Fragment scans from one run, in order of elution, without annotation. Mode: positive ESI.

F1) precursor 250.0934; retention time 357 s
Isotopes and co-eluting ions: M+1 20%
[73.038, 50%] [97.024, 50%] [115.040, 50%] [136.054, 50%] [136.067, 100%] [241.161, 50%]

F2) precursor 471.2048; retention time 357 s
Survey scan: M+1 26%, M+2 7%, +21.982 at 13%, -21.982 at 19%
[70.065, 3%] [110.064, 3%] [123.050, 6%] [143.024, 9%] [164.022, 3%] [169.098, 3%]
[185.032, 3%] [203.042, 3%] [220.066, 3%] [238.072, 6%] [239.003, 3%] [240.132, 3%]
[243.076, 3%] [243.103, 9%] [251.094, 3%] [351.159, 13%] [358.113, 37%] [471.203, 100%]

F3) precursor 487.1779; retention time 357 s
[104.064, 50%] [104.073, 50%] [204.070, 25%] [374.081, 25%] [471.212, 50%] [487.173, 100%]

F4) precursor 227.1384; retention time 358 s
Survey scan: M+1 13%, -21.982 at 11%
[55.052, 4%] [84.083, 100%]

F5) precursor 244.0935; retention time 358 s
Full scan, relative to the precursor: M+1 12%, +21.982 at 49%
[42.036, 5%] [57.055, 3%] [70.066, 8%] [70.070, 3%] [72.082, 100%]

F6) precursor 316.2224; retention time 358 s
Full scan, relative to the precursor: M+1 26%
[84.080, 40%] [100.075, 100%] [100.086, 20%] [129.098, 20%] [144.103, 20%] [183.086, 40%]
[200.119, 40%]

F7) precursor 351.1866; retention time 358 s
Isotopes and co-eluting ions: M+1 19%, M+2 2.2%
[60.057, 7%] [70.068, 7%] [84.078, 5%] [87.079, 5%] [96.045, 5%] [112.074, 31%]
[112.087, 5%] [128.067, 100%] [130.081, 10%] [172.099, 22%] [173.110, 7%] [189.132, 12%]
[196.106, 7%] [197.085, 7%] [214.124, 10%] [231.146, 56%] [256.116, 10%] [315.164, 10%]

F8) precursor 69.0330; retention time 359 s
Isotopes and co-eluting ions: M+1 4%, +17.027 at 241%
[41.044, 100%]

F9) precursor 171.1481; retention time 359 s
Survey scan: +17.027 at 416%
[83.066, 25%] [84.044, 25%] [96.070, 100%] [97.069, 25%] [125.074, 75%]

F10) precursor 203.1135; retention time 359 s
[70.068, 100%] [74.019, 25%] [84.047, 25%] [85.073, 25%] [98.055, 25%] [116.066, 25%]

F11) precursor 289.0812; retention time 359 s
[62.981, 50%] [120.003, 50%] [164.018, 100%] [164.031, 100%] [255.132, 50%]

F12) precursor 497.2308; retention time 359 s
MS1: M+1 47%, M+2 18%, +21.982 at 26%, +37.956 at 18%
[119.999, 50%] [422.115, 100%] [426.193, 100%] [479.229, 100%]

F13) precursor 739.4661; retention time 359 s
[164.027, 8%] [180.007, 8%] [357.258, 17%] [567.367, 25%] [721.453, 17%] [721.487, 8%]
[739.466, 100%]

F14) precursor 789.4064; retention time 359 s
[406.117, 36%] [406.131, 25%] [406.162, 6%] [441.202, 6%] [700.315, 6%] [739.478, 6%]
[786.915, 6%] [789.396, 100%]

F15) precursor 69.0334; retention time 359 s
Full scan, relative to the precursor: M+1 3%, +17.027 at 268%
[41.044, 100%]

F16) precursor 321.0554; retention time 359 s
[164.020, 25%] [179.998, 100%]

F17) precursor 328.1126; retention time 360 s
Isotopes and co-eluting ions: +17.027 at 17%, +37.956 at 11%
[89.055, 4%] [120.002, 4%] [150.063, 42%] [164.040, 4%] [196.077, 100%]

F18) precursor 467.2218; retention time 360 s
[130.053, 6%] [164.016, 6%] [251.115, 6%] [304.165, 56%] [321.144, 6%] [388.098, 6%]
[388.123, 11%] [388.140, 6%] [406.137, 100%] [419.213, 11%] [431.209, 11%] [449.184, 6%]
[449.214, 11%] [467.216, 55%]

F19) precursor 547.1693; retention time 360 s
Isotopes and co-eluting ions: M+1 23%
[164.018, 11%] [267.038, 5%] [350.070, 5%] [406.137, 100%] [503.281, 5%] [547.173, 11%]

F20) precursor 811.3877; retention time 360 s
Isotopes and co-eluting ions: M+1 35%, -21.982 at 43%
[406.128, 4%] [751.106, 4%] [808.813, 7%] [808.877, 4%] [811.389, 100%]

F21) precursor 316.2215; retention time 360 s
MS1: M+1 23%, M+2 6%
[100.074, 100%] [128.948, 33%] [184.091, 33%] [200.125, 67%] [316.217, 33%]

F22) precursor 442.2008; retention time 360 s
[59.058, 100%] [59.066, 67%] [238.991, 33%]

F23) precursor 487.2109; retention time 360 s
[87.044, 40%] [104.064, 40%] [138.053, 40%] [144.066, 20%] [164.018, 20%] [168.058, 40%]
[184.065, 20%] [186.070, 40%] [186.082, 40%] [204.087, 100%] [204.101, 60%] [222.084, 20%]
[222.097, 40%] [222.118, 20%] [366.133, 20%] [366.152, 20%]

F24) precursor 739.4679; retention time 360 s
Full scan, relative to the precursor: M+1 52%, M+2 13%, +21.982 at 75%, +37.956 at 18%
[357.250, 30%] [357.261, 15%] [721.461, 30%] [739.478, 100%]

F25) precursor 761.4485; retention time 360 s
[739.451, 11%] [739.467, 11%] [761.443, 100%]

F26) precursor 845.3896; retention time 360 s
[754.510, 20%] [766.866, 20%] [845.393, 100%]

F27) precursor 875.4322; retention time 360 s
[845.389, 18%] [875.441, 100%]

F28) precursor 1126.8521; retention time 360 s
[1067.108, 100%]

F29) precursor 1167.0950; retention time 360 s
[1166.979, 50%] [1167.042, 75%] [1167.099, 100%] [1167.128, 50%] [1167.171, 25%] [1167.258, 25%]
[1167.493, 25%] [1167.526, 50%] [1167.550, 25%] [1167.594, 50%]

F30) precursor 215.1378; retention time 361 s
[55.056, 33%] [69.994, 33%] [70.062, 33%] [72.080, 33%] [98.058, 33%] [98.976, 33%]
[100.069, 33%] [112.065, 33%] [112.077, 67%] [114.061, 67%] [128.067, 33%] [156.069, 33%]
[215.137, 100%]

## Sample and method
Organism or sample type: Homo sapiens
Acquired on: ABI Sciex 6600 TripleTOF
Sample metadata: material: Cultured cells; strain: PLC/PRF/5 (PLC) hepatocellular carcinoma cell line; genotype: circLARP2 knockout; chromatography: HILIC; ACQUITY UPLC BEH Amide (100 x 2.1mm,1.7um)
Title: A Mammalian Conserved Circular RNA CircLARP2 Regulates Hepatocellular Carcinoma Metastasis and Lipid Metabolism (Part 1)
Accession: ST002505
